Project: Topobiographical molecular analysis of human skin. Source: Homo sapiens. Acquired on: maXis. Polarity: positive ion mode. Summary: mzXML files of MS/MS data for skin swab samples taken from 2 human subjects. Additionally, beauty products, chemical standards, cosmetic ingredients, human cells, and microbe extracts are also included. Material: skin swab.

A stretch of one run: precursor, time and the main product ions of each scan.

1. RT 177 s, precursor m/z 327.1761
strong (>30%): 285.2793
medium (5-30%): 304.2950 303.2916 294.0931 286.2805 267.2705 211.0708 193.1968 185.0604 177.0910 163.1331 159.1427 137.0596 107.0721

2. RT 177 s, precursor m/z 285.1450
strong (>30%): 274.7131 270.1093 254.2438 251.1183 248.2469 206.0834 187.1705 158.9925 156.0084 135.1159 129.0919 103.0505 97.0652 93.0702

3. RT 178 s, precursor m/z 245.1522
strong (>30%): 228.1352 227.1289 219.0975 207.1396 189.1134 185.1171 171.0998 126.0983 125.0963 121.0660
medium (5-30%): 190.1137 157.0556 153.0900 137.0935

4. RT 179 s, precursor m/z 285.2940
strong (>30%): 261.0473 219.1982 215.1962 209.1923 191.1738 191.1463 173.1514 163.1456 157.1228 149.1334 125.1357 111.1187 103.0733 95.0833

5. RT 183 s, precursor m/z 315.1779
strong (>30%): 149.0601 133.0660 107.0489
medium (5-30%): 263.0769 230.9696 200.0800 179.0996 151.0705 149.0220 127.1095 115.0738 112.0253 105.0691 105.0343

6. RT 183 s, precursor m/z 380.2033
strong (>30%): 248.1396
medium (5-30%): 378.2453 377.7158 250.1431 250.0734 249.1451 232.1313 212.1004 211.0939 193.1195 190.1170 150.0657 149.0607 134.0955

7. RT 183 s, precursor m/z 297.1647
strong (>30%): 257.2475 133.0650
medium (5-30%): 297.1606 295.1674 279.1470 275.2583 258.2506 239.2340 123.1152 117.0907 107.0488 106.0735 105.0677 95.0853

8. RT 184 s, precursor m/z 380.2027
strong (>30%): 248.1391
medium (5-30%): 371.1909 285.1005 189.1093 177.0752 171.0971 151.0692 150.0661 149.0596 148.0485 133.0852 131.0760 121.0617 98.0726

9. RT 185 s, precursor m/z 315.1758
strong (>30%): 149.0595 133.0650 107.0490
medium (5-30%): 295.0804 245.0784 191.1081 177.0899 150.0621 149.0227 134.0694 121.0653 108.0517 105.0710 105.0339

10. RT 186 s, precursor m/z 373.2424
strong (>30%): 211.1693 193.1577
medium (5-30%): 353.1522 212.1720 194.1628 176.1512 175.1498 136.1176 135.1167 133.1002 119.0847 110.1048 109.1024 107.0854

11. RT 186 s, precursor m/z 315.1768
strong (>30%): 149.0605 133.0655 107.0496 105.0687
medium (5-30%): 297.1491 223.1359 216.1559 191.1071 185.0604 178.0953 177.0909 134.0688 131.0524 108.0515

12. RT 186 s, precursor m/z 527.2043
strong (>30%): 185.0788 182.0531 181.0496
medium (5-30%): 522.2834 365.1350 344.1225 343.1032 301.1012 199.0588 184.0719 183.0537 154.0577 153.0560 125.0600

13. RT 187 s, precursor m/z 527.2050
strong (>30%): 199.0603 181.0496
medium (5-30%): 499.0083 365.1354 343.1012 321.1174 283.1512 193.0642 185.0817 182.0521 167.0669 153.0539 138.0309 123.0517

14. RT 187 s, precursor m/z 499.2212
strong (>30%): 497.1605 414.2339 337.1058 281.1559 265.0685 238.1278 233.0865 232.0495 177.0646 169.0463 151.0413 147.0786 127.0378 107.0474

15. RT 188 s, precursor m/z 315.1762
strong (>30%): 133.0647 107.0487
medium (5-30%): 237.1593 191.1050 177.0917 150.0635 149.0595 134.0679 108.0511 105.0708 105.0329
weak (<5%): 175.0729 151.0667 149.0228

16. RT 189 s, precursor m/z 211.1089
strong (>30%): 149.0596 105.0340
medium (5-30%): 150.0615 106.0372
weak (<5%): 192.0710 191.1040 171.1050 166.1246 163.0720 151.0654 147.1219 141.1007 137.0981 121.0595

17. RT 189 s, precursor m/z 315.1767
strong (>30%): 149.0590 133.0646 107.0492
medium (5-30%): 219.0887 191.1009 177.0873 150.0616 134.0680 108.0505 106.0708 105.0695 105.0321 103.0537 95.0853

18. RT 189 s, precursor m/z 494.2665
strong (>30%): 315.1579 297.1465 133.0665 107.0483
medium (5-30%): 316.1581 284.1606 283.1520 246.0871 165.0944 151.0386 136.0224 134.0694 108.0510 103.0586

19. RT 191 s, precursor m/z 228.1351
strong (>30%): 150.0629 149.0601 105.0328
medium (5-30%): 211.0947 195.1361 186.9531 184.9658 151.1205 151.0643 137.0982 123.0807 123.0429 115.0739 105.0706

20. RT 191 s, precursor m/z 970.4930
strong (>30%): 499.1938 494.2412 315.1589 107.0487
medium (5-30%): 627.2297 500.2037 495.2404 488.7007 317.1734 316.1634 270.2597 267.0849 191.1050 133.0650

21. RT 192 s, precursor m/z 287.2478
strong (>30%): 184.1684
medium (5-30%): 285.2798 271.1233 258.0782 239.2366 229.2182 187.1597 185.1741 177.1228 154.0591 139.1147 137.1354 132.1115 107.0482

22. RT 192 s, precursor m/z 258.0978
strong (>30%): 247.0606 240.1334 233.2140 230.0671 221.9792 207.1065 201.1821 201.0035 195.0778 180.1014 133.1005 117.0938 107.0463 101.0562

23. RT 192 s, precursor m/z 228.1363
strong (>30%): 149.0590 105.0336
medium (5-30%): 226.1037 211.0954 186.9538 150.0611 126.1051
weak (<5%): 193.1195 191.1051 163.1087 151.0643 125.0957 113.0947 93.9700

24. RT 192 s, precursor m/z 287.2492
strong (>30%): 184.1697
medium (5-30%): 285.2821 250.8127 245.0122 226.1992 210.0658 207.0434 201.1873 198.0966 185.1734 181.1597 173.1525 109.1007 109.0301

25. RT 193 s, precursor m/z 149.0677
strong (>30%): 105.0333
medium (5-30%): 132.0051 107.0812 106.0359 104.9503 95.0853

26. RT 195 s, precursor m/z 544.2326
strong (>30%): 337.1035 233.0783 181.0487
medium (5-30%): 507.9995 498.9967 371.2176 343.1063 275.0904 185.0820 182.0549 154.0650 153.0525 136.0780 107.0483

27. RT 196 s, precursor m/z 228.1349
strong (>30%): 149.0593
medium (5-30%): 213.1033 204.0080 191.1545 163.9439 151.0660 150.0628 145.9234 133.9712 127.0736 119.0869 105.0330 95.0504
weak (<5%): 113.9611

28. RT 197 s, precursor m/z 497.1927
strong (>30%): 313.0927 185.0810 151.0392
medium (5-30%): 337.1076 295.0825 253.0740 186.0829 184.0703 170.0546 169.0488 163.0376 153.0524 152.0396 125.0576

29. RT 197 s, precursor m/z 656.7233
strong (>30%): 588.3271 545.7963 503.9481 465.2539 463.2333 442.2645 298.1382 285.1951 229.1180 201.1246 189.0575 143.0462 114.0927 113.1095

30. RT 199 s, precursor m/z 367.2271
strong (>30%): 365.1382
medium (5-30%): 365.2368 365.1957 331.1524 309.1674 251.1231 234.1259 228.1412 194.0822 169.0851 167.0679 147.1148 125.1024 99.0418

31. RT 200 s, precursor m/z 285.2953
strong (>30%): 233.2110 229.2150 219.1977 215.2047 210.1908 199.1699 187.1681 167.1423 159.1347 145.1218 139.1121 117.0886 103.0736 91.0558

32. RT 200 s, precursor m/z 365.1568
strong (>30%): 363.1776 299.0165 292.1938 291.1973 269.0811 265.1287 251.1324 250.1206 241.1563 235.0880 184.0773 182.0571 106.0531 98.9725

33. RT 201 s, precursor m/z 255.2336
strong (>30%): 239.1313 237.1510 230.0493 224.0755 219.2093 197.1186 191.1245 188.0132 187.0810 167.1476 163.0738 145.1212 109.1008 105.0305

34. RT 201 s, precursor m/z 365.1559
strong (>30%): 363.1812 329.0935 320.0710 309.1707 291.1609 289.1805 265.1461 234.1228 211.1345 207.1037 195.0640 121.1055 110.0957 109.1029

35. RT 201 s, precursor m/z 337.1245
strong (>30%): 335.1834 335.1237 313.0425 303.0872 284.0208 278.2041 269.0095 255.1197 207.0122 199.0802 109.0219

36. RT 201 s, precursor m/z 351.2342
strong (>30%): 349.1965 326.9331 325.0270 291.1142 271.1234 236.1807 236.0956 235.0915 231.1088 180.0215 171.1129 166.1458 152.0116 106.0654

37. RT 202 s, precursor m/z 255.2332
strong (>30%): 252.0266 243.1054 241.1409 237.2277 237.1157 230.0436 203.1316 198.0604 187.1788 173.1664 123.1158 108.0340 98.0943 97.9692

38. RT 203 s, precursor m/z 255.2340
strong (>30%): 247.1081 245.0995 241.1501 235.2099 232.0435 212.0387 191.1644 184.9621 167.0438 166.0278 149.0622 115.0760 105.0323 100.9303

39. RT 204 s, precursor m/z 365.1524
strong (>30%): 363.1767 351.7040 345.1379 343.1292 331.1994 267.2660 251.1687 247.1737 243.1061 209.0841 175.1492 163.1482 138.0589 100.9922

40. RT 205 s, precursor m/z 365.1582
strong (>30%): 363.1790 331.1804 323.9883 308.0847 297.2726 289.1432 267.1604 207.1180 167.1132 163.0771 145.1033 143.1152 116.0699 109.1008

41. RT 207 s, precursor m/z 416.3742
strong (>30%): 384.3132 381.2209 365.2473 307.0840 295.2195 239.0707 237.0890 220.0669 198.9988 191.0636 152.0483 145.1010 139.0747 98.0941

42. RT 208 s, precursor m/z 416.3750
strong (>30%): 377.2560 309.1288 289.1667 269.1854 243.0587 241.1068 233.0743 206.0777 205.0857 181.1220 168.1041 144.0753 98.1002 95.0853

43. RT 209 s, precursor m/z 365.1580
strong (>30%): 363.1755 346.0669 345.1577 311.0825 227.1602 225.1068 225.0645 191.0803 167.0695 161.9947 133.1073 124.0505 115.0546 107.0731

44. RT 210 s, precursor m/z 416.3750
strong (>30%): 414.6793 397.2668 385.1284 379.1973 360.2566 343.2214 249.1438 221.0856 220.0551 216.1734 209.1660 188.8581 174.1010 148.1221

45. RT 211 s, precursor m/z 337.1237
strong (>30%): 335.1821 335.1223 319.1619 314.0527 301.2001 281.0732 275.1978 265.1082 233.1139 219.1741 188.0557 175.0782 172.0921 152.0336

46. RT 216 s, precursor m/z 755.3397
strong (>30%): 338.1459 337.1414 337.1069
medium (5-30%): 554.9105 415.2306 338.1090 336.1732 315.1673 251.1532 242.1578 209.0913 201.1333 171.1077 133.1029

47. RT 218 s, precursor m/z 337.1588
strong (>30%): 335.1813 282.6856 272.0672 199.0981 161.0953
medium (5-30%): 334.7660 332.9895 317.2178 313.0708 297.0934 296.2317 194.0408 193.0534 128.0775

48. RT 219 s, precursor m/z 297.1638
strong (>30%): 257.2466
medium (5-30%): 275.2588 258.2483 245.1525 241.2367 239.2388 219.2125 213.9896 198.1528 181.1944 181.0446 134.0726 133.0631 105.0726

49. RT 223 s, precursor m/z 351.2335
strong (>30%): 349.1954
medium (5-30%): 349.3183 349.1582 343.0999 342.1063 333.2084 281.1233 267.1735 247.0926 245.1214 193.1141 142.0067 137.1006 127.0334

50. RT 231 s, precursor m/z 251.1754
strong (>30%): 249.1459 233.1515 228.9918 105.0344 95.0892
medium (5-30%): 191.1227

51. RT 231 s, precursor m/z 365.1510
strong (>30%): 363.2161 363.1677 347.1790 292.0817 291.1566 274.1501 249.1469 199.1391 183.1183 180.0748 165.0711 123.1201 121.1011 110.0352

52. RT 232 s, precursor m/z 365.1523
strong (>30%): 363.2268 363.1754 345.3610 328.1816 317.1716 313.2324 307.1620 259.1078 252.1402 235.1735 221.0886 205.0573 163.0721 121.9801

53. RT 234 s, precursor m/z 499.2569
strong (>30%): 261.1097
medium (5-30%): 497.2758 497.2258 496.6528 489.2899 451.4944 386.2878 311.0966 262.1138 233.1502 211.1344 177.1109 143.1081 106.0367

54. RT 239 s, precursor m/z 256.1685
strong (>30%): 163.0755
medium (5-30%): 164.0782 106.0368 105.0335
weak (<5%): 239.1244 237.2335 215.2215 197.0208 196.1761 163.1507 159.1429 125.1313 122.1052 118.0704

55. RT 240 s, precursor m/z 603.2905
strong (>30%): 365.1381
medium (5-30%): 516.1633 431.1515 366.1370 358.6508 349.1548 297.2213 262.1135 261.1536 261.1076 244.0735 153.0551 136.0921 107.0855

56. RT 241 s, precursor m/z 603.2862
strong (>30%): 365.1365
medium (5-30%): 572.3169 413.1140 366.1368 365.0801 364.2183 363.1697 320.6937 279.1566 261.1097 231.1147 185.1254 181.1034 96.0416

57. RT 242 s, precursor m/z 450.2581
strong (>30%): 433.2056
medium (5-30%): 434.2090 431.2580 431.1957 335.1772 227.1227 210.0871 189.0544 187.0945 167.0875 157.0755 155.0677 140.0517 114.0885

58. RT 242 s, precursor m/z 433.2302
strong (>30%): 413.2215 398.8970 389.1907 245.1422 243.1173 231.1219 213.1137 193.0863 173.0820 159.0878 155.0701 135.0850 125.0602 113.0567

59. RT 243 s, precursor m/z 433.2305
strong (>30%): 389.1810 245.1376 217.1050 155.0700
medium (5-30%): 431.2339 373.0856 346.1594 271.1069 231.1223 227.1249 199.1053 163.0756 137.0563 111.0448

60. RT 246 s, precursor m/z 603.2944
strong (>30%): 365.1364 261.1106
medium (5-30%): 519.3207 505.1649 459.1091 367.2180 367.1393 366.1375 364.1234 275.2077 263.1170 262.1161 182.1554 119.0858
